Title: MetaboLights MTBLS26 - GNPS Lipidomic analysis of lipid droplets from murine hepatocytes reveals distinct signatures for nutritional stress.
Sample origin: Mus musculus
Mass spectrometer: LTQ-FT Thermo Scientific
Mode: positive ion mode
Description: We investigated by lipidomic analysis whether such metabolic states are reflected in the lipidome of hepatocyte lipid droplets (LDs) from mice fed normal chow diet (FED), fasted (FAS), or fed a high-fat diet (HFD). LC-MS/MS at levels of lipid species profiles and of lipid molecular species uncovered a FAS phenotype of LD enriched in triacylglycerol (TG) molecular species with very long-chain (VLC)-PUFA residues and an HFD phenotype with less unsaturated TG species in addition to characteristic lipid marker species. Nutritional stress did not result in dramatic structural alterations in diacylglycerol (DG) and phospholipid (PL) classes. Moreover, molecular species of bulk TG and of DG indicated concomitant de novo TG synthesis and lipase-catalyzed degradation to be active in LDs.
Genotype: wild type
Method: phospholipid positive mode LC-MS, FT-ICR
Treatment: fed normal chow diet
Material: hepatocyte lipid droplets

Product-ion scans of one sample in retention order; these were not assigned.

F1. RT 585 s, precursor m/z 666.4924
[173.1818]=1,
[225.1346]=2,
[239.1810]=23,
[254.2727]=1,
[264.8597]=3,
[274.9602]=3,
[289.2203]=4,
[299.3166]=2,
[329.0943]=5,
[339.2685]=6,
[347.2184]=12,
[348.8847]=13,
[352.9570]=2,
[357.1818]=2,
[363.3215]=32,
[365.3721]=7,
[367.3180]=100,
[369.4081]=9,
[381.3287]=3,
[393.2117]=7,
[439.4546]=1,
[446.5455]=2,
[454.4546]=1,
[487.3182]=5,
[493.8355]=7,
[504.2569]=18,
[505.2678]=5,
[541.0909]=2,
[571.5455]=1,
[577.4963]=4,
[598.6747]=6,
[603.1625]=59,
[621.0250]=11,
[631.6054]=6,
[648.6799]=31,
[649.4054]=34

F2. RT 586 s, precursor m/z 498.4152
[144.9044]=5,
[166.8182]=1,
[201.2011]=100,
[227.0101]=5,
[241.0000]=1,
[263.2479]=21,
[284.8762]=13,
[337.3040]=78,
[338.9997]=4,
[356.2727]=1,
[361.9006]=5,
[362.8663]=4,
[384.4546]=1,
[412.9613]=4,
[417.3636]=2,
[429.8856]=30,
[430.4546]=1,
[431.0502]=3,
[434.7273]=1,
[452.0465]=4,
[453.3636]=1,
[454.5027]=2,
[455.4046]=3,
[463.4375]=96,
[475.1858]=6,
[480.1018]=4,
[480.7774]=4,
[481.3448]=45

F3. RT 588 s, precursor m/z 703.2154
[184.1708]=68,
[185.0975]=10,
[200.9586]=4,
[205.0000]=2,
[226.8692]=6,
[265.1375]=8,
[297.7273]=2,
[353.2776]=8,
[356.0000]=2,
[361.3636]=2,
[371.8510]=10,
[421.1776]=9,
[429.0397]=5,
[430.0522]=12,
[444.9595]=5,
[445.7990]=10,
[497.4042]=5,
[542.9565]=6,
[553.0000]=2,
[566.6856]=46,
[623.3636]=2,
[634.6945]=21,
[639.5455]=2,
[643.6771]=6,
[644.2192]=13,
[651.8680]=5,
[667.4680]=13,
[682.5889]=8,
[684.2072]=6,
[685.2137]=100,
[686.3225]=15

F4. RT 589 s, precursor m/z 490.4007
[327.2192]=30,
[328.2003]=71,
[329.1865]=100,
[402.1803]=1,
[421.8002]=2

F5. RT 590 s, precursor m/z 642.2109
[207.0262]=6,
[237.1437]=5,
[267.2307]=4,
[283.2727]=2,
[341.2088]=100,
[342.1968]=89,
[343.2366]=5,
[354.3636]=3,
[355.1379]=15,
[367.1987]=21,
[368.2702]=60,
[369.2296]=95,
[370.7645]=57,
[385.3691]=6,
[425.3636]=2,
[431.4110]=4,
[445.0952]=14,
[453.2841]=13,
[467.2895]=16,
[480.3134]=7,
[494.2261]=5,
[495.7273]=2,
[505.6732]=17,
[573.9362]=19,
[578.3157]=5,
[589.3636]=2,
[591.9091]=2,
[592.6072]=30,
[593.2728]=2,
[595.4158]=5,
[597.5029]=5,
[606.6572]=30,
[609.6215]=17,
[611.3267]=5,
[623.4967]=5,
[624.5493]=38

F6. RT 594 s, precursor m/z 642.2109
[171.1046]=8,
[222.9506]=18,
[266.1400]=3,
[271.0496]=5,
[341.3412]=100,
[342.3224]=80,
[354.9906]=34,
[367.2123]=25,
[368.2209]=40,
[369.1943]=28,
[370.9233]=35,
[372.1313]=5,
[387.3228]=5,
[416.2203]=4,
[445.0062]=19,
[452.9589]=10,
[466.4940]=3,
[467.3609]=12,
[480.3648]=9,
[481.3244]=3,
[505.6819]=4,
[515.6775]=6,
[556.9606]=5,
[561.3968]=4,
[573.8991]=15,
[583.9456]=4,
[592.0368]=5,
[592.5947]=48,
[593.1274]=11,
[609.4986]=12,
[611.3983]=13,
[614.4546]=2,
[619.3172]=8,
[623.4432]=16,
[624.5493]=26,
[625.4979]=7

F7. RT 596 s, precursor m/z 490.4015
[327.1976]=26,
[328.1776]=70,
[329.1905]=100,
[421.9435]=2

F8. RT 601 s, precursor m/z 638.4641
[163.0000]=3,
[219.2727]=3,
[263.1494]=8,
[267.2727]=3,
[274.9604]=7,
[339.1708]=65,
[341.3572]=100,
[355.0000]=3,
[365.3045]=84,
[367.3231]=38,
[381.6841]=9,
[453.5455]=3,
[463.5455]=3,
[466.0000]=3,
[477.2840]=14,
[494.4157]=10,
[501.8146]=19,
[502.4374]=10,
[506.3636]=4,
[510.2291]=12,
[512.6867]=8,
[551.4069]=10,
[552.9583]=6,
[557.3152]=8,
[569.9918]=21,
[570.8708]=12,
[575.5716]=25,
[603.4297]=74,
[609.3218]=8,
[620.1818]=4,
[621.3312]=72

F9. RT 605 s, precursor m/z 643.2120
[191.2238]=2,
[224.1900]=7,
[263.0953]=3,
[341.3637]=16,
[342.2373]=11,
[343.1798]=6,
[355.1148]=16,
[356.0747]=13,
[368.3366]=7,
[369.2405]=100,
[370.3700]=5,
[370.9937]=5,
[371.8409]=18,
[387.2781]=6,
[416.2196]=2,
[445.1487]=16,
[445.8813]=16,
[447.2718]=6,
[453.3481]=25,
[454.3254]=6,
[463.5444]=3,
[467.3529]=24,
[475.4995]=7,
[487.3340]=6,
[497.4067]=2,
[503.4785]=3,
[506.4503]=3,
[569.5342]=14,
[579.4033]=5,
[584.3918]=6,
[593.6340]=55,
[598.8665]=3,
[607.9254]=2,
[611.5163]=6,
[624.4972]=8,
[625.3413]=43

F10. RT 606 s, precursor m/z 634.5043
[153.1436]=2,
[157.1323]=2,
[161.0534]=3,
[169.1907]=13,
[171.1750]=4,
[175.2062]=20,
[176.1409]=3,
[179.1818]=2,
[180.2250]=3,
[181.1667]=6,
[193.0627]=9,
[209.1360]=3,
[221.0365]=4,
[225.1855]=5,
[231.1338]=4,
[237.1882]=13,
[242.9457]=3,
[253.0509]=4,
[255.2843]=44,
[257.3162]=3,
[269.1848]=5,
[271.3031]=8,
[273.1725]=14,
[297.0317]=18,
[313.9604]=3,
[315.1242]=74,
[332.8578]=8,
[333.4006]=12,
[378.2727]=2,
[528.4172]=3,
[529.3250]=2,
[565.8653]=3,
[571.2338]=53,
[589.3743]=100,
[615.9970]=7,
[617.6284]=7

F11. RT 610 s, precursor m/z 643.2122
[219.1660]=6,
[341.0768]=23,
[341.8966]=17,
[343.2578]=11,
[355.0994]=24,
[356.0621]=24,
[369.2744]=100,
[370.1800]=7,
[370.8431]=25,
[372.0395]=21,
[417.3149]=8,
[429.2255]=5,
[444.9992]=24,
[445.7991]=19,
[447.3306]=14,
[453.3437]=20,
[467.3580]=24,
[475.2801]=22,
[481.1881]=6,
[506.6941]=9,
[514.6745]=10,
[560.5626]=5,
[569.4432]=13,
[574.7816]=10,
[579.4470]=5,
[593.0318]=20,
[593.8585]=63,
[597.4929]=7,
[601.3679]=7,
[607.4383]=4,
[607.9489]=8,
[611.4061]=5,
[615.5170]=13,
[624.3055]=7,
[624.8931]=9,
[625.4883]=24

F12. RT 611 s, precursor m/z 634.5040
[143.1257]=3,
[150.9524]=2,
[155.1336]=10,
[161.1413]=2,
[165.0859]=6,
[166.9151]=4,
[171.1721]=8,
[175.0307]=50,
[197.0892]=16,
[207.1759]=5,
[209.1960]=4,
[215.2751]=3,
[219.2242]=6,
[221.2512]=6,
[225.1252]=2,
[229.2222]=2,
[231.1422]=2,
[233.2681]=3,
[237.2882]=15,
[255.1917]=56,
[273.2685]=21,
[275.2175]=2,
[287.2756]=4,
[297.1707]=16,
[304.8682]=2,
[315.0698]=100,
[333.1878]=11,
[566.8813]=11,
[571.2399]=46,
[571.9546]=2,
[588.6733]=6,
[589.3330]=78,
[599.9819]=5,
[616.4417]=5,
[617.1904]=9,
[619.5908]=2
